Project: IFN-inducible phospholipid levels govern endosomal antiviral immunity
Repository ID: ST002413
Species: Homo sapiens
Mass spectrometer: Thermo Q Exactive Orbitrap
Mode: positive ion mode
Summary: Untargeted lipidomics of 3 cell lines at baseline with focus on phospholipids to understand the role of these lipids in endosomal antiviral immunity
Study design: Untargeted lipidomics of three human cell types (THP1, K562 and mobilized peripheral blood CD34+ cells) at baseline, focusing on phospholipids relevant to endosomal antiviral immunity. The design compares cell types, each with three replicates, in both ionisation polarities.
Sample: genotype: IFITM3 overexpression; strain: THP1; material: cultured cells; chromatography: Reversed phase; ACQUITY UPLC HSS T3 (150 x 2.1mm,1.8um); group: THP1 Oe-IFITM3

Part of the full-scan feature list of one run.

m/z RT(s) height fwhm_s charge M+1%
472.9394 67 2.9e5 3 - -
552.8792 67 2.7e5 3 - -
636.9444 67 2.7e5 5 - -
202.8857 67 2.6e5 5 - -
356.0453 67 2.3e5 3 - -
304.8917 67 2.0e5 3 - -
306.9536 67 1.4e5 3 - -
390.9364 68 3.1e5 3 - -
613.0046 68 3.0e5 3 - -
183.9746 68 2.6e5 5 - -
422.0742 68 2.4e5 5 - -
495.0201 68 2.2e5 3 - -
577.0231 68 2.2e5 3 - -
196.8778 68 2.2e5 5 - -
472.9967 68 2.0e5 3 - -
182.9020 68 1.9e5 4 - -
546.9759 68 1.6e5 3 - -
313.0245 68 1.4e5 7 - -
168.9636 68 1.3e5 5 - -
214.0061 68 1.2e5 5 - -
167.0078 69 2.9e5 3 - -
342.8474 69 2.9e5 5 - -
144.9847 69 2.7e5 5 - -
308.9906 69 2.7e5 5 - -
300.8627 69 2.3e5 5 - -
404.8474 69 2.3e5 4 - -
382.8657 69 2.1e5 5 - -
258.0690 69 2.1e5 5 - -
233.0785 69 1.8e5 4 - -
281.9518 69 1.5e5 7 - -
464.9728 69 1.4e5 2 - -
322.8447 69 1.3e5 4 - -
516.9866 69 1.3e5 3 - -
202.9435 69 1.2e5 4 - -
329.0069 69 1.2e5 5 1 29
192.0397 69 1.1e5 3 - -
410.8552 69 1.1e5 3 - -
426.9878 69 1.1e5 4 - -
324.9646 69 1.1e5 2 - -
278.9441 69 1.1e5 4 - -
332.9522 69 1.0e5 3 - -
390.9101 69 1.0e5 3 - -
238.8624 69 8.9e4 3 - -
224.8856 69 8.2e4 4 - -
434.9006 69 6.7e4 3 - -
132.1020 70 3.0e5 5 - -
158.9220 70 2.2e5 5 - -
197.1009 70 1.3e5 7 - -
247.0040 70 1.3e5 9 - -
278.8809 70 1.1e5 7 - -
250.9492 70 1.1e5 3 - -
244.8965 70 9.6e4 7 - -
192.0242 70 8.7e4 5 - -
212.9722 70 8.6e4 5 - -
222.0293 70 5.7e4 7 - -
409.1834 70 2.6e5 3 - -
188.0706 70 2.5e5 3 - -
349.1833 70 2.4e5 3 - -
335.1056 70 2.4e5 3 - -
298.0968 70 2.2e5 3 - -
249.0610 70 2.2e5 2 - -
453.2096 70 2.1e5 2 - -
374.0561 70 1.9e5 2 - -
262.9817 70 1.9e5 10 - -
393.2093 70 1.8e5 2 - -
497.2358 70 1.7e5 2 - -
205.0973 70 1.6e5 3 - -
160.0427 70 1.5e5 3 - -
176.0705 70 1.4e5 3 - -
541.2621 70 1.2e5 2 - -
181.0236 70 1.1e5 3 - -
437.2357 70 1.1e5 3 - -
246.1701 70 1.1e5 3 - -
156.0789 70 1.0e5 6 - -
226.0240 70 8.8e4 3 - -
175.0342 70 8.6e4 4 - -
170.0943 70 7.2e4 5 - -
432.2803 70 6.8e4 3 - -
239.1488 70 6.4e4 3 - -
476.3067 70 5.9e4 3 - -
183.1105 70 4.5e4 4 - -
241.0363 70 3.3e4 16 - -
175.1190 71 3.1e5 12 - -
352.0469 71 8.9e4 3 - -
344.2278 71 8.1e4 3 - -
336.0738 71 7.2e4 3 - -
388.2539 71 6.8e4 3 - -
148.0605 71 4.9e4 24 - -
231.1203 71 4.5e4 3 - -
320.0790 71 3.2e4 5 - -
140.0682 72 8.7e4 7 - -
245.1860 72 7.1e4 5 - -
250.1780 72 3.1e4 7 - -
330.0732 72 2.9e4 6 - -
272.0176 72 2.7e4 9 - -
228.9836 72 2.3e4 4 - -
282.1676 73 2.3e5 4 - -
214.1414 73 1.7e5 4 - -
298.1415 73 1.3e5 4 - -
153.0635 73 6.5e4 11 - -
222.0052 73 5.1e4 18 - -
223.0940 73 4.3e4 4 - -
161.1286 73 3.6e4 14 - -
178.1228 73 2.8e4 396 - -
475.3255 73 2.4e4 4 - -
305.1364 73 1.8e4 4 - -
126.0892 74 5.2e4 13 - -
272.1857 74 3.6e4 4 - -
192.1596 74 3.5e4 4 - -
189.1599 74 3.4e4 7 - -
240.9757 74 3.0e4 20 - -
130.0501 74 2.3e4 15 - -
266.1518 74 2.1e4 6 - -
168.1358 74 2.0e4 10 - -
212.0433 74 1.8e4 26 - -
322.9168 74 1.7e4 66 - -
149.0187 74 1.5e4 7 - -
158.0404 74 1.5e4 4 - -
308.0912 75 4.6e4 27 - -
448.8118 75 2.2e4 15 - -
135.1017 75 1.6e4 4 - -
239.9779 75 1.2e4 13 - -
245.1360 75 5.9e4 7 - -
348.0705 75 4.8e4 34 - -
240.1806 75 2.9e4 5 - -
261.1100 75 2.4e4 7 - -
613.1595 75 2.4e4 49 - -
324.8816 75 1.8e4 11 - -
181.1310 75 1.6e4 16 - -
146.9257 75 9.7e3 6 - -
425.1363 77 1.9e4 7 - -
347.2044 77 1.8e4 4 - -
337.1717 77 1.2e4 25 - -
259.9613 77 9.4e3 113 - -
215.1255 77 6.1e4 4 - -
139.0731 77 5.7e4 5 - -
405.0097 77 1.9e4 40 - -
306.9418 77 1.9e4 82 - -
169.0861 77 1.5e4 11 - -
462.8071 77 1.4e4 23 - -
259.1517 77 1.4e4 4 - -
444.0319 77 1.3e4 36 - -
386.8114 77 1.3e4 13 - -
470.7940 77 1.1e4 15 - -
506.7708 77 9.6e3 11 - -
442.8044 79 1.7e4 17 - -
344.8272 79 1.7e4 14 - -
524.8086 79 1.5e4 22 - -
328.9240 79 1.3e4 27 - -
207.1493 79 1.3e4 4 - -
546.7901 79 1.3e4 15 - -
484.7891 79 1.3e4 13 - -
484.9762 79 1.1e4 44 - -
350.8347 79 1.5e4 16 - -
292.8762 79 1.3e4 11 - -
412.8354 79 1.2e4 8 - -
195.1469 79 1.2e4 9 - -
266.9228 79 1.1e4 9 - -
374.8795 79 1.1e4 9 - -
422.0362 79 9.4e3 29 - -
274.2015 80 2.3e4 4 - -
221.1651 80 1.9e4 5 - -
226.1803 81 2.5e5 4 - -
266.1728 81 1.6e5 4 - -
244.1909 81 1.5e5 4 - -
198.1855 81 5.0e4 4 - -
266.8972 81 2.7e4 13 - -
284.8633 81 1.9e4 16 - -
380.8036 81 1.6e4 22 - -
286.2378 81 1.6e4 18 - -
390.8532 81 1.3e4 13 - -
165.0912 81 1.1e4 9 - -
131.1626 81 1.0e4 8 - -
429.0407 81 9.9e3 33 - -
220.1002 82 4.4e4 4 - -
242.8786 82 3.0e4 21 - -
464.7859 82 1.1e4 19 - -
332.8690 82 1.1e4 9 - -
183.1019 82 1.0e4 22 - -
441.3325 82 9.9e3 4 - -
138.0915 83 3.6e4 13 - -
206.0276 83 2.6e4 45 - -
225.0585 83 2.2e4 44 - -
282.8713 83 1.3e4 15 - -
300.8373 83 1.2e4 15 - -
286.2014 83 9.8e3 5 - -
244.0962 84 1.7e5 4 1 12
428.0370 84 7.9e4 53 - -
419.2627 84 7.6e4 4 - -
164.0933 84 6.3e4 4 - -
193.1324 84 4.8e4 4 - -
209.1273 84 4.7e4 4 - -
211.1325 84 4.6e4 4 - -
327.2505 84 3.5e4 4 - -
232.1170 84 2.3e4 4 - -
192.1244 84 1.9e4 4 - -
137.0823 84 1.9e4 4 - -
150.0775 84 1.6e4 4 - -
274.9103 84 1.2e4 11 - -
508.0035 85 4.1e4 44 - -
404.0256 85 1.5e4 33 - -
445.9733 85 9.6e3 26 - -
273.1673 86 5.7e4 5 - -
307.0834 86 9.3e3 28 - -
255.1592 86 3.8e4 4 - -
502.8262 86 2.8e4 27 - -
272.1857 86 2.4e4 5 - -
234.9179 86 1.6e4 15 - -
518.8002 86 1.5e4 27 - -
540.7818 86 1.0e4 19 - -
420.8221 88 2.7e4 26 - -
622.7844 88 1.1e4 23 - -
163.1231 88 1.7e4 6 - -
238.9526 88 1.1e4 143 - -
399.1447 90 3.2e4 55 - -
316.2121 90 3.0e5 5 1 17
356.0760 90 1.1e4 43 - -
213.1485 90 1.0e4 54 - -
194.1178 91 3.7e4 315 - -
638.7584 91 9.9e3 16 - -
141.0912 91 9.1e3 20 - -
398.8403 92 4.4e4 33 - -
366.8796 92 1.4e4 40 - -
265.9652 92 1.2e4 108 - -
288.2170 96 2.4e5 4 - -
331.2093 96 1.8e4 6 - -
264.9312 96 1.3e4 62 - -
309.2271 96 1.1e4 4 - -
132.1436 96 9.8e3 17 - -
149.0599 96 9.7e3 6 - -
344.8977 97 2.3e4 64 - -
263.0643 97 9.2e3 84 - -
127.1271 97 1.0e4 21 - -
159.0419 99 1.6e5 5 - -
155.0469 99 1.3e5 5 - -
140.0109 99 2.4e4 2 - -
156.1021 101 9.2e3 64 - -
360.8724 101 1.3e4 64 - -
163.1331 103 2.1e4 6 - -
382.8536 103 1.9e4 57 - -
195.1382 105 1.2e4 66 - -
404.8353 105 1.1e4 53 - -
230.1752 105 9.2e3 18 - -
170.1177 106 1.4e4 296 - -
203.0068 106 2.2e4 84 - -
225.0721 106 1.3e4 97 - -
398.8288 106 1.1e4 61 - -
244.0961 108 1.7e4 5 - -
496.8057 108 9.5e3 43 - -
480.8300 108 1.3e4 46 - -
384.2958 108 1.2e4 6 - -
263.0143 108 1.1e4 94 - -
125.0712 108 1.1e4 280 - -
210.1966 110 2.5e4 38 - -
302.2327 110 1.5e4 4 - -
485.3588 114 1.8e5 5 1 31
243.1830 114 7.3e4 5 - -
521.3355 114 4.5e4 5 - -
161.0660 114 1.8e4 131 - -
282.0588 114 1.6e4 80 - -
523.3317 114 1.4e4 4 - -
244.1032 116 2.1e4 134 - -
221.0174 116 1.8e4 77 - -
458.8485 116 1.3e4 51 - -
297.9168 116 1.3e4 96 - -
216.1960 117 2.0e4 4 - -
183.0617 117 2.0e5 133 - -
225.1085 117 1.3e5 136 - -
222.0378 117 3.4e4 101 - -
322.9519 117 1.1e4 72 - -
376.8487 117 9.5e3 75 - -
240.2072 119 2.8e4 36 - -
242.2843 119 2.2e4 4 - -
240.0483 119 1.7e4 75 - -
472.2756 119 1.7e4 11 - -
398.9471 119 1.1e4 49 - -
261.1123 119 4.0e4 4 - -
185.0592 119 3.1e4 124 - -
218.9844 119 2.7e4 133 - -
206.0776 119 2.6e4 101 - -
282.0953 119 1.3e4 66 - -
187.0829 119 9.3e3 135 - -
232.1369 121 2.3e4 4 - -
320.0146 121 1.0e4 66 - -
203.0933 121 2.0e4 112 - -
226.1095 121 1.5e4 108 - -
136.0217 121 1.4e4 11 - -
220.1031 121 1.2e4 146 - -
166.0518 123 5.7e4 117 - -
142.0350 123 4.6e4 121 - -
188.1759 123 3.6e4 42 - -
183.0981 123 3.4e4 137 - -
185.0859 123 2.5e4 139 - -
184.0457 123 1.8e4 106 - -
164.0670 123 1.4e4 97 - -
452.3220 123 1.3e4 235 - -
143.0552 124 2.0e4 161 - -
182.0319 125 2.5e4 203 - -
284.0929 125 2.5e4 4 - -
236.9571 125 2.2e4 150 - -
227.1062 125 2.1e4 126 - -
283.0954 125 2.0e4 4 - -
268.1759 125 1.7e4 4 - -
249.1449 125 1.3e4 4 - -
230.1401 125 1.1e4 262 - -
442.3376 125 1.1e4 6 - -
144.0326 125 9.0e3 80 - -
155.1476 126 1.0e4 54 - -
218.2116 127 1.6e4 4 - -
126.0221 127 1.0e4 102 - -
335.9317 127 9.5e3 100 - -
243.9834 127 9.2e3 91 - -
420.9289 127 9.0e3 31 - -
167.0486 128 7.6e4 121 - -
403.1390 128 3.6e4 4 - -
201.0722 128 3.3e4 114 - -
172.9758 128 2.3e4 216 - -
160.0456 128 1.9e4 114 - -
241.0687 128 1.0e4 99 - -
202.0561 130 9.2e3 112 - -
142.0715 130 1.6e4 119 - -
158.9725 132 6.3e4 312 - -
243.1191 132 5.2e4 140 - -
223.1694 132 1.7e4 16 - -
221.1235 132 1.1e4 128 - -
152.1071 132 9.9e3 444 - -
472.2756 132 9.6e3 11 - -
241.1796 132 9.2e3 91 - -
229.1993 132 9.0e3 82 - -
202.0925 134 1.8e5 193 - -
186.0796 134 1.0e5 161 - -
516.2089 134 1.2e4 71 - -
155.1481 134 1.0e4 22 - -
237.9550 134 3.7e4 146 - -
433.1497 134 3.7e4 4 - -
224.0881 134 1.4e4 106 - -
225.1964 136 1.2e4 11 - -
241.0256 136 9.8e3 42 - -
139.0180 137 3.2e4 203 - -
245.1413 138 1.8e4 152 - -
175.9854 138 1.5e4 174 - -
185.0826 139 7.1e4 165 1 15
204.0902 139 2.8e4 183 - -
222.1967 139 2.4e4 38 - -
166.0545 139 2.3e4 104 - -
263.1341 139 9.8e3 187 - -
343.1178 139 2.1e4 4 - -
398.9229 139 1.2e4 112 - -
199.0392 141 7.7e4 249 1 8
466.1758 143 1.3e5 4 1 19
449.1491 143 9.7e4 4 1 21
200.0231 143 2.8e4 247 - -
132.1332 143 1.0e4 69 - -
343.1450 143 1.2e4 102 - -
176.0232 143 9.7e3 100 - -
266.1752 145 4.6e4 4 - -
158.0127 145 4.0e4 213 - -
316.2485 145 3.0e4 5 - -
203.0766 145 1.1e4 152 - -
159.9701 145 9.5e3 214 - -
140.9914 146 9.7e3 255 - -
132.1329 148 1.1e4 4 - -
303.1737 148 1.1e4 4 - -
241.0495 149 1.3e4 144 - -
246.1524 150 1.2e5 4 1 11
183.0101 150 1.9e4 258 - -
283.1177 150 1.1e4 9 - -
262.9892 150 1.0e4 114 - -
185.0215 150 9.9e3 176 - -
139.9880 150 2.1e5 341 - -
140.9859 150 1.8e5 308 - -
203.1129 150 1.7e5 303 - -
244.1395 150 1.4e5 185 - -
140.0020 150 1.1e5 249 - -
141.9835 150 7.9e4 331 - -
241.0860 150 6.1e4 215 1 10
181.0147 150 4.7e4 251 - -
262.1501 150 3.4e4 209 1 21
199.0756 150 2.5e4 198 - -
202.1289 150 2.5e4 143 - -
238.0153 150 2.3e4 146 - -
246.1373 150 2.0e4 161 - -
286.2491 150 1.6e4 35 - -
143.9810 150 1.4e4 243 - -
480.9265 150 1.2e4 17 - -
245.1168 150 1.0e4 138 - -
315.2645 152 3.0e4 4 - -
132.1333 152 1.3e4 24 - -
259.0968 152 1.3e4 241 - -
192.1384 152 9.8e3 172 - -
228.1960 154 6.0e4 95 - -
250.1779 154 2.3e4 71 - -
366.9756 154 9.5e3 55 - -
158.0490 158 4.9e4 301 - -
361.0024 158 9.4e3 115 - -
211.1694 159 9.6e3 152 - -
201.0628 160 2.8e4 392 - -
202.9943 160 1.7e4 241 - -
241.0256 160 9.6e3 69 - -
267.1956 161 1.7e4 64 - -
